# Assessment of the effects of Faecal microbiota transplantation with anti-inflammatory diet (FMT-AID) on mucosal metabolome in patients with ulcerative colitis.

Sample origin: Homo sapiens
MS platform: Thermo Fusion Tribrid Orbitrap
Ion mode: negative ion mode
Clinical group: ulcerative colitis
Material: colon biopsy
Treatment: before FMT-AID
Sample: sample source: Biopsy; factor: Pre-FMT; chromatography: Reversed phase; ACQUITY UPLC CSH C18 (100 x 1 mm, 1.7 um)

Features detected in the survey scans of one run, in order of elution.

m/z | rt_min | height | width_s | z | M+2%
134.8912 | 1.22 | 4.5e4 | 17 | - | -
194.9547 | 1.22 | 2.6e4 | 23 | - | -
243.9684 | 1.25 | 2.2e5 | 7 | - | -
177.0768 | 1.25 | 8.5e4 | 9 | - | -
301.0528 | 1.25 | 7.2e4 | 37 | - | -
171.9469 | 1.25 | 5.5e4 | 7 | - | -
89.0270 | 1.25 | 5.2e4 | 18 | - | -
223.9180 | 1.25 | 4.2e4 | 7 | - | -
139.8707 | 1.25 | 4.0e4 | 7 | - | -
246.0469 | 1.25 | 3.9e4 | 39 | - | -
89.0199 | 1.25 | 3.4e4 | 7 | - | -
427.8175 | 1.25 | 2.5e4 | 11 | - | -
444.0335 | 1.28 | 1.8e5 | 16 | - | -
161.0263 | 1.28 | 1.8e5 | 9 | - | -
208.9834 | 1.28 | 1.8e5 | 11 | - | -
146.9830 | 1.28 | 1.7e5 | 12 | - | -
404.0542 | 1.28 | 1.6e5 | 9 | - | -
396.8881 | 1.28 | 1.6e5 | 30 | - | -
126.9981 | 1.28 | 1.5e5 | 11 | - | -
114.0244 | 1.28 | 1.3e5 | 9 | - | -
341.0051 | 1.28 | 9.6e4 | 35 | - | -
286.8438 | 1.28 | 9.5e4 | 25 | - | -
275.8899 | 1.28 | 8.6e4 | 9 | - | -
194.9873 | 1.28 | 8.5e4 | 11 | - | -
216.9193 | 1.28 | 8.3e4 | 63 | - | -
292.9645 | 1.28 | 8.2e4 | 7 | - | -
541.7900 | 1.28 | 8.2e4 | 28 | - | -
448.0871 | 1.28 | 6.6e4 | 19 | - | -
446.8209 | 1.28 | 6.6e4 | 28 | - | -
365.8173 | 1.28 | 6.5e4 | 28 | - | -
316.8543 | 1.28 | 6.4e4 | 23 | - | -
150.8895 | 1.28 | 5.9e4 | 19 | - | -
137.8736 | 1.28 | 5.9e4 | 17 | - | -
307.0484 | 1.28 | 5.6e4 | 7 | - | -
217.8833 | 1.28 | 5.6e4 | 11 | - | -
148.9801 | 1.28 | 5.4e4 | 11 | - | -
268.8708 | 1.28 | 5.0e4 | 33 | - | -
198.8933 | 1.28 | 4.9e4 | 25 | - | -
251.9134 | 1.28 | 4.7e4 | 11 | - | -
208.9534 | 1.28 | 4.5e4 | 9 | - | -
358.9485 | 1.28 | 4.2e4 | 30 | - | -
254.9027 | 1.28 | 4.2e4 | 32 | - | -
494.8652 | 1.28 | 4.2e4 | 23 | - | -
542.0109 | 1.28 | 4.0e4 | 12 | - | -
283.8351 | 1.28 | 3.9e4 | 30 | - | -
386.8169 | 1.28 | 3.9e4 | 21 | - | -
330.8712 | 1.28 | 3.8e4 | 32 | - | -
305.0329 | 1.28 | 3.6e4 | 7 | - | -
160.0299 | 1.28 | 3.6e4 | 7 | - | -
386.9274 | 1.28 | 3.6e4 | 25 | - | -
403.7943 | 1.28 | 3.4e4 | 14 | - | -
446.9484 | 1.28 | 3.1e4 | 17 | - | -
211.8941 | 1.28 | 2.9e4 | 7 | - | -
225.8288 | 1.28 | 2.8e4 | 33 | - | -
250.9732 | 1.28 | 2.5e4 | 21 | - | -
319.8120 | 1.31 | 2.2e5 | 33 | - | -
89.0261 | 1.31 | 1.8e5 | 9 | - | -
298.9110 | 1.31 | 1.7e5 | 33 | - | -
200.9331 | 1.31 | 1.6e5 | 26 | - | -
208.9624 | 1.31 | 8.4e4 | 33 | - | -
222.8423 | 1.31 | 7.1e4 | 42 | - | -
136.9175 | 1.31 | 6.5e4 | 26 | - | -
378.9820 | 1.31 | 5.7e4 | 39 | - | -
384.8209 | 1.31 | 5.6e4 | 26 | - | -
608.1516 | 1.31 | 4.7e4 | 47 | - | -
414.8314 | 1.31 | 4.3e4 | 23 | - | -
124.9914 | 1.31 | 4.1e4 | 49 | - | -
169.8995 | 1.31 | 3.4e4 | 11 | - | -
306.9398 | 1.31 | 2.8e4 | 17 | - | -
296.9787 | 1.31 | 2.7e4 | 9 | - | -
268.9165 | 1.31 | 2.7e4 | 26 | - | -
288.9502 | 1.31 | 2.5e4 | 18 | - | -
223.8317 | 1.34 | 2.2e5 | 35 | - | -
321.8090 | 1.34 | 1.5e5 | 32 | - | -
274.8876 | 1.34 | 7.8e4 | 21 | - | -
237.0033 | 1.34 | 4.0e4 | 7 | - | -
228.8355 | 1.34 | 2.4e4 | 12 | - | -
276.8847 | 1.34 | 2.2e4 | 9 | - | -
362.9757 | 1.37 | 1.3e5 | 7 | - | -
175.8398 | 1.37 | 1.1e5 | 14 | - | -
224.8429 | 1.37 | 8.1e4 | 19 | - | -
301.0432 | 1.37 | 7.3e4 | 9 | - | -
280.9934 | 1.37 | 5.2e4 | 9 | - | -
178.8337 | 1.37 | 4.1e4 | 32 | - | -
230.0155 | 1.37 | 3.9e4 | 42 | - | -
234.8203 | 1.37 | 3.2e4 | 7 | - | -
216.8988 | 1.37 | 2.6e4 | 21 | - | -
255.8162 | 1.37 | 2.6e4 | 9 | - | -
171.8319 | 1.37 | 2.3e4 | 35 | - | -
318.9788 | 1.37 | 2.0e4 | 11 | - | -
264.9891 | 1.40 | 1.9e5 | 11 | - | -
286.9806 | 1.40 | 1.3e5 | 11 | - | -
188.8662 | 1.40 | 1.1e5 | 26 | - | -
294.9995 | 1.40 | 8.1e4 | 33 | - | -
377.0595 | 1.40 | 7.3e4 | 9 | - | -
168.0182 | 1.40 | 6.9e4 | 11 | - | -
359.0489 | 1.40 | 6.2e4 | 9 | - | -
427.0517 | 1.40 | 5.5e4 | 7 | - | -
384.9577 | 1.40 | 5.2e4 | 7 | - | -
303.8170 | 1.40 | 5.1e4 | 35 | - | -
170.8481 | 1.40 | 4.8e4 | 35 | - | -
226.8401 | 1.40 | 4.6e4 | 19 | - | -
214.8843 | 1.40 | 3.9e4 | 32 | - | -
320.8931 | 1.40 | 3.7e4 | 14 | - | -
210.8087 | 1.40 | 3.7e4 | 9 | - | -
318.9973 | 1.40 | 3.6e4 | 35 | - | -
139.0261 | 1.40 | 3.4e4 | 11 | - | -
348.9715 | 1.40 | 2.9e4 | 11 | - | -
190.8618 | 1.40 | 2.8e4 | 26 | - | -
310.9946 | 1.40 | 2.4e4 | 16 | - | -
190.8635 | 1.40 | 2.3e4 | 12 | - | -
192.8591 | 1.40 | 2.0e4 | 12 | - | -
302.0554 | 1.40 | 1.8e4 | 30 | - | -
116.9513 | 1.43 | 2.4e5 | 39 | - | -
335.0502 | 1.43 | 2.3e5 | 11 | - | -
266.9468 | 1.43 | 1.9e5 | 12 | - | -
197.0321 | 1.43 | 1.1e5 | 12 | - | -
202.9977 | 1.43 | 5.9e4 | 11 | - | -
249.0035 | 1.43 | 5.9e4 | 12 | - | -
197.7975 | 1.43 | 5.9e4 | 18 | - | -
212.8871 | 1.43 | 5.0e4 | 34 | - | -
206.8702 | 1.43 | 5.0e4 | 18 | - | -
270.9855 | 1.43 | 2.7e4 | 9 | - | -
397.0409 | 1.43 | 2.7e4 | 9 | - | -
468.0785 | 1.43 | 2.4e4 | 7 | - | -
399.9752 | 1.43 | 2.3e4 | 12 | - | -
279.0045 | 1.43 | 1.9e4 | 12 | - | -
224.9800 | 1.46 | 1.4e5 | 11 | - | -
118.9484 | 1.46 | 8.5e4 | 35 | - | -
316.9818 | 1.46 | 5.6e4 | 19 | - | -
226.9771 | 1.46 | 5.4e4 | 11 | - | -
367.0667 | 1.46 | 5.3e4 | 11 | - | -
170.9969 | 1.46 | 4.5e4 | 42 | - | -
162.9566 | 1.46 | 4.4e4 | 25 | - | -
286.9711 | 1.46 | 4.3e4 | 16 | - | -
305.8140 | 1.46 | 3.8e4 | 30 | - | -
240.9751 | 1.46 | 3.5e4 | 11 | - | -
208.8669 | 1.46 | 3.3e4 | 16 | - | -
197.7909 | 1.46 | 3.1e4 | 25 | - | -
382.0319 | 1.46 | 2.9e4 | 28 | - | -
328.9380 | 1.46 | 2.8e4 | 14 | - | -
165.0056 | 1.46 | 2.8e4 | 9 | - | -
195.8260 | 1.46 | 2.5e4 | 32 | - | -
297.0056 | 1.46 | 2.4e4 | 32 | - | -
146.9620 | 1.46 | 2.0e4 | 19 | - | -
191.8610 | 1.46 | 1.6e4 | 18 | - | -
180.9000 | 1.49 | 1.9e5 | 33 | - | -
152.9958 | 1.49 | 1.1e5 | 46 | - | -
254.1168 | 1.49 | 4.6e4 | 12 | - | -
386.0869 | 1.49 | 3.7e4 | 32 | - | -
166.0132 | 1.49 | 3.6e4 | 11 | - | -
258.8928 | 1.49 | 3.6e4 | 16 | - | -
236.8876 | 1.49 | 3.4e4 | 16 | - | -
226.9497 | 1.49 | 2.8e4 | 12 | - | -
218.0353 | 1.49 | 2.7e4 | 34 | - | -
143.9703 | 1.49 | 2.6e4 | 26 | - | -
181.9002 | 1.49 | 2.6e4 | 19 | - | -
360.8822 | 1.49 | 2.3e4 | 7 | - | -
323.9033 | 1.49 | 2.2e4 | 32 | - | -
138.9333 | 1.52 | 2.3e5 | 16 | - | -
234.9567 | 1.52 | 2.0e5 | 11 | - | -
185.0221 | 1.52 | 1.7e5 | 39 | - | -
217.0135 | 1.52 | 1.4e5 | 9 | - | -
166.8346 | 1.52 | 1.2e5 | 12 | - | -
233.0084 | 1.52 | 8.7e4 | 7 | - | -
140.9304 | 1.52 | 7.6e4 | 12 | - | -
199.8117 | 1.52 | 6.9e4 | 41 | - | -
358.0085 | 1.52 | 5.3e4 | 14 | - | -
197.8182 | 1.52 | 5.2e4 | 39 | - | -
295.8734 | 1.52 | 5.1e4 | 11 | - | -
195.8217 | 1.52 | 4.8e4 | 35 | - | -
217.0829 | 1.52 | 4.6e4 | 18 | - | -
312.9495 | 1.52 | 4.0e4 | 11 | - | -
168.9438 | 1.52 | 4.0e4 | 14 | - | -
428.0387 | 1.52 | 4.0e4 | 12 | - | -
184.9389 | 1.52 | 3.9e4 | 11 | - | -
303.0023 | 1.52 | 3.3e4 | 12 | - | -
200.9238 | 1.52 | 2.8e4 | 14 | - | -
195.7980 | 1.52 | 2.8e4 | 26 | - | -
198.6356 | 1.52 | 2.7e4 | 32 | - | -
348.9261 | 1.52 | 2.6e4 | 9 | - | -
128.8922 | 1.52 | 2.3e4 | 9 | - | -
199.8152 | 1.52 | 2.2e4 | 25 | - | -
307.8994 | 1.52 | 1.9e4 | 7 | - | -
193.8581 | 1.52 | 1.8e4 | 14 | - | -
208.8472 | 1.52 | 1.7e4 | 18 | - | -
136.0281 | 1.55 | 2.3e5 | 11 | - | -
92.0254 | 1.55 | 1.1e5 | 11 | - | -
404.0152 | 1.55 | 5.8e4 | 30 | - | -
181.0368 | 1.55 | 5.0e4 | 11 | - | -
297.8703 | 1.55 | 4.7e4 | 9 | - | -
192.9902 | 1.55 | 4.0e4 | 11 | - | -
298.9634 | 1.55 | 3.8e4 | 35 | - | -
300.0401 | 1.55 | 3.8e4 | 53 | - | -
151.0262 | 1.55 | 3.5e4 | 11 | - | -
296.9542 | 1.55 | 3.4e4 | 9 | - | -
305.9022 | 1.55 | 2.9e4 | 11 | - | -
351.1136 | 1.55 | 2.7e4 | 23 | - | -
80.9759 | 1.55 | 2.6e4 | 16 | - | -
425.0816 | 1.55 | 2.3e4 | 34 | - | -
